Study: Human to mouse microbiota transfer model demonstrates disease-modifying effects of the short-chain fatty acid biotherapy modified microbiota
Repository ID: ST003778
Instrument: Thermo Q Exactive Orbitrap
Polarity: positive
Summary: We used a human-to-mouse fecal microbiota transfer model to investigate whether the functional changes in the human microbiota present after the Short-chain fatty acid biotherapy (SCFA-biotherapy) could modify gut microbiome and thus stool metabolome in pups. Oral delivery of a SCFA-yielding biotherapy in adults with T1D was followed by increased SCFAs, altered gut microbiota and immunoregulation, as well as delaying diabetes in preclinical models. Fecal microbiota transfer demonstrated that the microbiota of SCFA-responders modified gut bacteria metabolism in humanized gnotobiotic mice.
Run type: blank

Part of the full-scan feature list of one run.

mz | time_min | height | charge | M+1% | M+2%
209.1025 | 8.75 | 9.4e4 | - | - | -
240.1331 | 8.77 | 1.1e5 | - | - | -
411.1569 | 8.77 | 9.2e4 | - | - | -
168.0769 | 8.77 | 8.3e4 | - | - | -
348.2576 | 8.78 | 1.1e5 | - | - | -
167.0820 | 8.78 | 1.0e5 | - | - | -
230.1756 | 8.78 | 7.7e4 | - | - | -
157.0613 | 8.78 | 7.5e4 | - | - | -
198.0766 | 8.80 | 1.5e5 | - | - | -
348.7741 | 8.80 | 1.0e5 | - | - | -
229.1552 | 8.80 | 8.7e4 | - | - | -
332.1866 | 8.80 | 7.7e4 | - | - | -
296.1979 | 8.80 | 7.6e4 | - | - | -
154.0978 | 8.80 | 7.5e4 | - | - | -
352.8764 | 8.81 | 1.1e5 | - | - | -
564.8370 | 8.81 | 8.2e4 | - | - | -
304.2485 | 8.81 | 7.4e4 | - | - | -
212.0743 | 8.83 | 2.3e5 | - | - | -
150.0270 | 8.83 | 1.4e5 | - | - | -
340.7184 | 8.83 | 1.4e5 | - | - | -
187.0873 | 8.83 | 1.3e5 | - | - | -
174.1606 | 8.83 | 1.2e5 | - | - | -
384.2215 | 8.83 | 1.0e5 | - | - | -
187.1448 | 8.83 | 9.0e4 | - | - | -
442.9023 | 8.83 | 9.0e4 | - | - | -
212.0615 | 8.84 | 2.1e5 | - | - | -
340.3163 | 8.84 | 2.0e5 | - | - | -
212.1239 | 8.84 | 1.6e5 | - | - | -
148.0397 | 8.84 | 1.3e5 | - | - | -
434.1907 | 8.84 | 9.4e4 | - | - | -
352.2533 | 8.84 | 8.5e4 | - | - | -
212.1123 | 8.86 | 2.0e5 | - | - | -
302.5657 | 8.86 | 1.3e5 | - | - | -
227.1523 | 8.86 | 1.2e5 | - | - | -
453.4301 | 8.86 | 8.7e4 | - | - | -
299.2589 | 8.86 | 7.7e4 | - | - | -
373.1846 | 8.88 | 1.4e5 | - | - | -
130.1489 | 8.88 | 1.2e5 | - | - | -
228.0871 | 8.88 | 9.3e4 | - | - | -
195.0885 | 8.88 | 8.9e4 | - | - | -
123.0449 | 8.88 | 8.2e4 | - | - | -
237.1964 | 8.89 | 9.9e4 | - | - | -
226.1806 | 8.89 | 9.4e4 | - | - | -
211.1553 | 8.89 | 8.4e4 | - | - | -
130.1229 | 8.91 | 8.3e4 | - | - | -
342.2660 | 8.92 | 1.4e5 | - | - | -
294.2188 | 8.92 | 1.0e5 | - | - | -
613.4167 | 8.92 | 8.9e4 | - | - | -
256.1541 | 8.92 | 8.4e4 | - | - | -
402.0158 | 8.92 | 8.4e4 | - | - | -
424.0248 | 8.92 | 8.2e4 | - | - | -
215.1139 | 8.92 | 8.2e4 | - | - | -
356.2260 | 8.94 | 1.2e5 | - | - | -
353.2071 | 8.94 | 9.6e4 | - | - | -
542.8564 | 8.94 | 9.3e4 | - | - | -
215.1039 | 8.94 | 8.4e4 | - | - | -
244.1911 | 8.94 | 7.8e4 | - | - | -
141.0662 | 8.94 | 7.7e4 | - | - | -
389.8126 | 8.96 | 9.9e4 | - | - | -
238.1189 | 8.96 | 9.0e4 | - | - | -
209.1025 | 8.96 | 8.2e4 | - | - | -
110.0603 | 8.96 | 7.6e4 | - | - | -
166.1078 | 8.97 | 1.1e5 | - | - | -
179.1072 | 8.97 | 1.1e5 | - | - | -
454.8490 | 8.97 | 1.0e5 | - | - | -
115.1231 | 8.97 | 8.3e4 | - | - | -
252.1093 | 8.99 | 9.7e4 | - | - | -
117.0661 | 8.99 | 9.3e4 | - | - | -
155.1070 | 8.99 | 9.1e4 | - | - | -
199.1806 | 8.99 | 7.8e4 | - | - | -
320.1720 | 8.99 | 7.4e4 | - | - | -
172.0873 | 9.00 | 1.2e5 | - | - | -
168.0659 | 9.00 | 1.0e5 | - | - | -
136.9501 | 9.00 | 9.2e4 | - | - | -
121.9664 | 9.00 | 9.1e4 | - | - | -
498.3421 | 9.00 | 7.8e4 | - | - | -
195.1141 | 9.00 | 7.7e4 | - | - | -
212.1396 | 9.02 | 1.3e5 | - | - | -
196.0974 | 9.02 | 1.0e5 | - | - | -
307.2130 | 9.02 | 9.2e4 | - | - | -
509.2777 | 9.02 | 8.1e4 | - | - | -
212.1364 | 9.03 | 1.3e5 | - | - | -
354.1813 | 9.03 | 1.0e5 | - | - | -
245.1503 | 9.03 | 9.6e4 | - | - | -
99.0555 | 9.03 | 8.1e4 | - | - | -
462.8513 | 9.05 | 2.1e5 | - | - | -
340.2040 | 9.05 | 1.7e5 | - | - | -
210.1128 | 9.05 | 1.5e5 | - | - | -
188.1035 | 9.05 | 1.3e5 | - | - | -
159.1130 | 9.05 | 9.5e4 | - | - | -
442.9022 | 9.05 | 9.5e4 | - | - | -
230.1028 | 9.05 | 9.3e4 | - | - | -
340.4241 | 9.05 | 8.1e4 | - | - | -
192.1257 | 9.05 | 8.0e4 | - | - | -
212.1287 | 9.07 | 2.4e5 | - | - | -
340.3282 | 9.07 | 1.5e5 | - | - | -
396.2187 | 9.07 | 1.5e5 | - | - | -
173.1290 | 9.07 | 1.1e5 | - | - | -
197.1292 | 9.07 | 1.1e5 | - | - | -
297.2426 | 9.07 | 9.6e4 | - | - | -
116.1072 | 9.07 | 9.4e4 | - | - | -
552.8121 | 9.07 | 9.0e4 | - | - | -
272.1128 | 9.07 | 8.6e4 | - | - | -
195.0660 | 9.07 | 8.1e4 | - | - | -
340.2262 | 9.08 | 2.3e5 | - | - | -
132.0658 | 9.08 | 1.8e5 | - | - | -
348.2576 | 9.08 | 1.1e5 | - | - | -
348.7743 | 9.08 | 1.1e5 | - | - | -
253.1917 | 9.08 | 9.4e4 | - | - | -
153.1027 | 9.08 | 8.1e4 | - | - | -
131.1574 | 9.08 | 7.9e4 | - | - | -
130.1700 | 9.10 | 1.5e5 | - | - | -
132.1660 | 9.10 | 8.1e4 | - | - | -
373.2830 | 9.11 | 1.5e5 | - | - | -
319.8957 | 9.11 | 1.2e5 | - | - | -
304.2485 | 9.11 | 8.6e4 | - | - | -
453.4101 | 9.13 | 1.6e5 | - | - | -
105.9539 | 9.13 | 1.5e5 | - | - | -
227.1993 | 9.13 | 1.4e5 | - | - | -
137.0461 | 9.13 | 1.2e5 | - | - | -
276.2269 | 9.13 | 9.8e4 | - | - | -
206.1029 | 9.13 | 8.9e4 | - | - | -
142.0979 | 9.13 | 8.8e4 | - | - | -
238.1807 | 9.13 | 8.5e4 | - | - | -
296.0520 | 9.14 | 1.6e5 | - | - | -
362.0234 | 9.14 | 1.3e5 | - | - | -
211.1554 | 9.14 | 1.0e5 | - | - | -
215.1228 | 9.14 | 8.9e4 | - | - | -
100.1091 | 9.14 | 8.3e4 | - | - | -
326.2812 | 9.14 | 8.3e4 | - | - | -
185.0927 | 9.14 | 7.8e4 | - | - | -
198.1132 | 9.16 | 1.0e5 | - | - | -
288.0936 | 9.16 | 1.0e5 | - | - | -
431.1818 | 9.16 | 1.0e5 | - | - | -
252.9167 | 9.16 | 8.8e4 | - | - | -
115.1232 | 9.16 | 8.5e4 | - | - | -
262.1295 | 9.16 | 8.2e4 | - | - | -
210.1496 | 9.18 | 1.5e5 | - | - | -
188.0921 | 9.18 | 1.0e5 | - | - | -
319.1400 | 9.18 | 9.3e4 | - | - | -
144.1023 | 9.18 | 9.1e4 | - | - | -
499.3291 | 9.19 | 1.3e5 | - | - | -
130.1490 | 9.19 | 1.2e5 | - | - | -
215.1758 | 9.19 | 1.1e5 | - | - | -
302.5653 | 9.21 | 1.5e5 | - | - | -
340.3152 | 9.21 | 1.5e5 | - | - | -
453.2779 | 9.21 | 1.4e5 | - | - | -
277.7315 | 9.21 | 1.4e5 | - | - | -
151.6260 | 9.21 | 1.0e5 | - | - | -
157.1087 | 9.21 | 1.0e5 | - | - | -
226.1805 | 9.21 | 9.8e4 | - | - | -
275.1749 | 9.21 | 8.1e4 | - | - | -
143.0819 | 9.21 | 7.9e4 | - | - | -
242.1698 | 9.22 | 1.2e5 | - | - | -
224.1861 | 9.22 | 9.7e4 | - | - | -
229.1381 | 9.22 | 9.7e4 | - | - | -
648.8190 | 9.22 | 8.2e4 | - | - | -
244.1187 | 9.22 | 8.1e4 | - | - | -
165.1027 | 9.22 | 7.6e4 | - | - | -
212.0567 | 9.24 | 2.1e5 | - | - | -
340.1801 | 9.24 | 2.0e5 | - | - | -
340.3282 | 9.24 | 1.7e5 | - | - | -
373.3123 | 9.24 | 1.1e5 | - | - | -
130.1765 | 9.24 | 1.1e5 | - | - | -
480.8544 | 9.24 | 9.4e4 | - | - | -
123.0449 | 9.24 | 8.9e4 | - | - | -
130.9581 | 9.24 | 7.5e4 | - | - | -
145.0975 | 9.26 | 1.9e5 | - | - | -
198.1243 | 9.26 | 1.4e5 | - | - | -
212.1761 | 9.26 | 1.2e5 | - | - | -
130.1705 | 9.26 | 1.1e5 | - | - | -
348.7739 | 9.26 | 1.1e5 | - | - | -
227.2129 | 9.26 | 9.1e4 | - | - | -
453.4496 | 9.26 | 8.9e4 | - | - | -
128.1073 | 9.26 | 8.7e4 | - | - | -
453.2237 | 9.26 | 8.6e4 | - | - | -
156.1389 | 9.26 | 7.4e4 | - | - | -
290.8850 | 9.27 | 1.6e5 | - | - | -
170.1405 | 9.27 | 9.0e4 | - | - | -
453.4103 | 9.29 | 1.6e5 | - | - | -
411.1562 | 9.29 | 9.7e4 | - | - | -
732.7978 | 9.29 | 9.3e4 | - | - | -
220.1702 | 9.29 | 8.4e4 | - | - | -
271.2274 | 9.29 | 8.3e4 | - | - | -
297.1449 | 9.30 | 2.1e5 | - | - | -
182.1544 | 9.30 | 1.4e5 | - | - | -
227.1994 | 9.30 | 1.1e5 | - | - | -
509.2776 | 9.30 | 1.1e5 | - | - | -
194.0934 | 9.30 | 9.4e4 | - | - | -
183.0656 | 9.32 | 1.0e5 | - | - | -
376.2411 | 9.32 | 8.2e4 | - | - | -
140.0708 | 9.32 | 7.7e4 | - | - | -
318.2025 | 9.32 | 7.6e4 | - | - | -
203.1072 | 9.33 | 1.2e5 | - | - | -
155.1295 | 9.33 | 1.2e5 | - | - | -
229.1551 | 9.33 | 7.9e4 | - | - | -
121.9664 | 9.33 | 7.5e4 | - | - | -
186.1129 | 9.35 | 1.1e5 | - | - | -
236.0920 | 9.35 | 9.5e4 | - | - | -
309.6597 | 9.35 | 8.9e4 | - | - | -
